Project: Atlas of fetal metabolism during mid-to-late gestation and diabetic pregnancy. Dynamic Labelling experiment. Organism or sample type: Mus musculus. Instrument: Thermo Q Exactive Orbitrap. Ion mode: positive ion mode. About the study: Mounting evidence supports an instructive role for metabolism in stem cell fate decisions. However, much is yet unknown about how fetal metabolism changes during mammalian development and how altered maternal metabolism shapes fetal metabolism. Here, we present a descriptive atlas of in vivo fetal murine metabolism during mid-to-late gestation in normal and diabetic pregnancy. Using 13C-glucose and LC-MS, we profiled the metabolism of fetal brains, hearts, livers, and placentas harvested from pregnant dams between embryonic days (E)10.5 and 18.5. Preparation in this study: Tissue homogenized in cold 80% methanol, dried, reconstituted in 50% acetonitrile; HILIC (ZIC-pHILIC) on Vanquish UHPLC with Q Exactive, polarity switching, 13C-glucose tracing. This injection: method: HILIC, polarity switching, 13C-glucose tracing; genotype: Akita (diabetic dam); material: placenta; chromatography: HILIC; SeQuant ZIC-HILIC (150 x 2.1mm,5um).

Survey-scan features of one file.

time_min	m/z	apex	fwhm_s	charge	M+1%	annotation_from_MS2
4.17	200.1275	1.0e5	30	1	13
4.22	162.0755	5.1e6	16	1	5	Glutamic acid gamma methyl ester, C6H11NO4 [M+H]+
4.22	130.0496	1.0e6	16	1	7
4.22	116.0705	8.6e5	16	1	6
4.22	175.0011	5.9e5	20	1	6
4.22	145.0490	4.1e5	45	-	-
4.22	113.1155	3.5e5	20	-	-
4.22	209.0913	2.9e5	16	1	10	Kynurenine, C10H12N2O3 [M+H]+
4.22	192.0648	1.8e5	16	-	-	C10H10NO3+
4.22	84.0447	1.8e5	16	-	-
4.22	178.0856	1.3e5	26	1	11	C10H12NO2+
4.28	176.0653	9.2e4	23	-	-
4.33	132.1016	5.3e6	26	1	7
4.33	86.0967	2.3e6	36	1	6
4.33	112.0505	2.9e5	20	1	3
4.39	144.0958	1.1e5	19	-	-
4.44	144.1014	1.7e7	26	1	0
4.44	262.1638	1.3e6	32	1	13	CAR 5:0;O, C12H23NO5 [M+H]+
4.44	145.1047	1.3e6	26	1	3
4.44	88.0759	1.5e5	43	-	-
4.50	250.0499	3.9e5	23	1	6	C7H17KNO4S+
4.50	204.1303	3.4e5	19	-	-
4.50	186.1118	2.8e5	16	-	-
4.50	76.0761	1.0e5	13	-	-
4.55	204.1223	6.0e7	25	1	10	C9H18NO4+
4.55	307.0425	2.4e6	15	1	11
4.55	150.0578	1.7e6	16	1	6
4.55	133.0314	8.7e5	16	-	-
4.55	104.0529	3.7e5	16	-	-
4.55	205.1199	1.7e5	25	-	-
4.55	85.0289	1.5e5	25	-	-
4.55	85.0277	1.2e5	25	-	-
4.60	137.0453	6.2e6	12	1	5
4.60	291.0686	8.3e5	19	1	10
4.60	269.0868	3.5e5	18	-	-
4.65	118.0813	2.6e6	12	-	-
4.65	118.0797	9.3e5	30	-	-
4.65	118.0787	3.9e5	12	-	-
4.65	128.9531	1.3e5	43	-	-
4.65	193.1541	1.1e5	9	-	-
4.65	303.1901	1.1e5	12	-	-
4.65	313.0503	8.6e4	9	-	-
4.70	257.1461	3.4e6	21	1	9	C10H22N2NaO4+
4.70	321.2007	1.1e6	19	1	17
4.70	118.0973	1.7e5	30	-	-
4.70	138.0424	9.6e4	18	-	-
4.75	118.0818	2.8e6	27	-	-
4.75	188.0700	1.5e6	15	1	11
4.75	118.0917	1.3e6	27	1	11
4.75	140.0677	1.2e6	21	-	-
4.75	205.0965	6.9e5	15	-	-
4.75	118.0987	4.1e5	24	-	-
4.75	491.3031	2.7e5	18	-	-
4.75	374.2243	1.3e5	15	-	-
4.75	218.1379	9.4e4	30	-	-
4.80	118.0861	4.5e8	30	1	0
4.80	235.1644	2.4e7	21	1	10
4.80	236.1616	1.8e5	18	-	-
4.80	352.2427	1.1e5	15	-	-
4.80	507.2772	8.4e4	15	-	-
4.86	119.0893	2.5e7	30	1	8
4.86	118.0905	3.5e6	27	1	4
4.86	156.0416	2.3e6	24	1	4
4.86	273.1199	1.8e6	24	1	12
4.86	118.0930	6.4e5	21	-	-
4.86	118.1004	4.5e5	21	-	-
4.90	118.0751	2.0e5	27	-	-
4.90	118.0687	2.0e5	21	-	-
4.90	119.0845	8.4e4	37	-	-
4.95	114.0913	1.9e5	162	-	-
4.95	118.1047	1.6e5	27	-	-
4.95	118.0667	1.3e5	30	-	-
5.00	112.1121	4.2e6	291	-	-	C7H14N+
5.00	248.1483	1.9e6	21	1	11	CAR 4:0;O, C11H21NO5 [M+H]+
5.00	144.9270	3.0e5	67	-	-
5.05	94.9298	1.5e5	18	-	-
5.11	138.0545	2.4e6	17	1	7	C7H8NO2+
5.16	166.0858	5.5e5	23	1	9	C9H12NO2+
5.16	72.0812	3.8e5	10	1	12
5.22	170.0919	1.9e6	20	1	8	C7H12N3O2+
5.22	115.0502	5.0e5	20	1	4
5.22	133.0605	3.3e5	16	1	5
5.22	124.0867	3.0e5	20	1	7	C6H10N3+
5.22	90.0552	1.6e5	16	1	5
5.28	212.0943	4.0e6	59	1	7	C7H18NO4S+
5.28	72.0813	8.2e5	17	1	5
5.28	104.0707	5.3e5	20	1	4
5.28	112.0507	3.8e5	20	1	4
5.28	282.0475	1.7e5	20	1	8
5.33	250.0499	8.3e5	62	-	-
5.33	194.0840	8.6e4	56	1	9
5.38	188.1275	1.4e5	23	1	10
5.38	148.0963	1.2e5	30	-	-	C6H14NO3+
5.38	88.0760	8.0e4	33	-	-
5.44	160.9009	5.9e5	42	1	1
5.44	190.0119	1.9e5	17	1	5
5.50	130.0859	7.2e5	17	1	7
5.50	176.8748	7.1e5	23	1	1
5.50	96.9279	8.3e4	33	-	-
5.55	136.0753	6.8e5	16	1	9	C8H10NO+
5.55	176.1276	3.0e5	23	1	8
5.55	119.0489	1.8e5	16	-	-
5.55	166.0718	1.4e5	16	1	6
5.55	147.0435	1.1e5	16	-	-
5.55	216.1222	8.5e4	30	1	10
5.61	182.0806	1.4e6	16	1	9	C9H12NO3+
5.61	165.0541	6.5e5	16	1	8
5.61	123.0438	2.6e5	16	1	8
5.61	166.0527	1.1e5	13	-	-
5.61	96.9219	1.0e5	13	-	-
5.61	234.1326	8.2e4	23	1	10
5.66	70.0656	2.0e5	10	1	11
5.66	189.1227	9.1e4	16	1	8
5.66	88.0760	8.5e4	78	-	-
5.66	116.8906	8.2e4	10	-	-
5.71	114.8931	9.6e5	16	-	-
5.71	224.1119	2.3e5	16	1	9	C8H18NO6+
5.77	116.0705	2.0e7	19	1	0
5.77	118.0860	7.7e6	13	1	5
5.77	112.8958	2.3e6	19	-	-
5.77	117.0738	1.1e6	19	1	7
5.77	152.0562	6.5e5	16	1	5
5.77	284.0976	3.0e5	13	1	9
5.77	322.0533	2.7e5	19	1	12
5.82	160.0963	9.8e5	22	1	7	C7H14NO3+
5.88	146.0806	4.4e5	13	-	-	C6H12NO3+
5.93	262.1273	1.9e5	13	-	-	CAR 4:1;O2, C11H19NO6 [M+H]+
5.93	259.0913	9.3e4	10	-	-
5.98	175.1070	6.9e5	10	-	-
5.98	143.0812	3.9e5	13	-	-
5.98	190.1431	3.0e5	16	-	-	C9H20NO3+
5.98	174.1481	2.2e5	13	-	-
6.04	162.1034	2.1e6	24	-	-
6.04	160.9009	2.0e6	30	-	-
6.09	162.0986	5.4e5	21	-	-
6.09	314.7860	3.4e5	24	-	-
6.09	232.8408	2.7e5	24	-	-
6.09	162.0946	2.4e5	18	-	-
6.09	162.1310	2.4e5	27	-	-
6.09	298.8122	2.1e5	30	-	-
6.14	162.1049	3.3e6	24	-	-
6.14	102.0914	8.2e5	21	-	-
6.14	162.8984	3.0e5	30	-	-
6.14	180.8707	1.7e5	30	-	-
6.14	370.7517	1.3e5	15	-	-
6.14	104.0707	1.1e5	84	-	-	C4H10NO2+
6.19	162.1118	5.3e8	24	1	8	C7H16NO3+
6.19	176.8746	8.5e6	27	1	1
6.19	94.9298	2.3e6	52	-	-
6.19	163.1091	1.9e6	21	1	7
6.19	200.0676	4.2e5	17	-	-
6.19	348.0674	3.8e5	11	-	-
6.19	274.0909	2.9e5	11	-	-
6.19	310.1114	2.1e5	14	-	-
6.19	292.1011	1.7e5	11	-	-
6.19	574.0912	1.6e5	12	-	-
6.19	216.8669	1.5e5	33	-	-
6.19	79.0216	1.5e5	211	-	-
6.19	78.9560	1.2e5	37	-	-
6.19	316.7841	1.2e5	33	-	-
6.19	85.0279	1.0e5	17	-	-
6.19	234.8389	9.2e4	21	-	-
6.23	160.1328	1.4e8	17	1	0
6.23	161.1361	1.2e7	17	1	2
6.23	323.2160	8.7e5	14	1	18	C14H31N2O6+
6.23	321.2369	7.2e5	14	-	-
6.23	162.1229	6.1e5	24	-	-
6.23	103.0390	5.3e5	21	-	-
6.23	96.9279	3.8e5	36	-	-
6.23	101.0597	2.2e5	17	-	-
6.23	85.0257	8.3e4	17	-	-
6.23	290.1331	8.1e4	11	-	-
6.28	146.1171	9.2e6	20	1	8
6.28	120.0653	3.4e6	11	1	3
6.28	102.0550	1.1e6	14	-	-
6.28	74.0604	5.3e5	11	-	-
6.28	161.1297	4.8e5	20	-	-
6.28	195.9764	4.2e5	11	-	-
6.33	165.9743	1.6e5	9	-	-
6.38	126.0217	3.6e7	12	1	2
6.38	201.9329	7.7e6	15	-	-
6.38	250.0499	4.7e6	15	1	7	C7H17KNO4S+
6.38	163.9770	3.9e6	12	-	-
6.38	364.9026	3.0e6	12	-	-
6.38	108.0114	1.8e6	12	-	-
6.38	251.0356	1.5e6	12	-	-
6.38	185.9591	1.0e6	15	-	-
6.38	203.9314	1.0e6	15	-	-
6.38	257.8990	7.7e5	18	-	-
6.38	366.8999	7.4e5	12	-	-
6.38	148.0034	7.3e5	15	-	-
6.38	451.9610	6.0e5	12	-	-
6.38	144.1016	5.2e5	15	-	-
6.38	527.8726	5.1e5	12	-	-
6.38	326.9468	4.2e5	12	-	-
6.38	348.9288	3.7e5	12	-	-
6.38	413.0197	3.4e5	12	-	-
6.38	489.9169	3.2e5	12	-	-
6.38	127.0211	2.7e5	9	-	-
6.38	167.0477	2.4e5	9	-	-
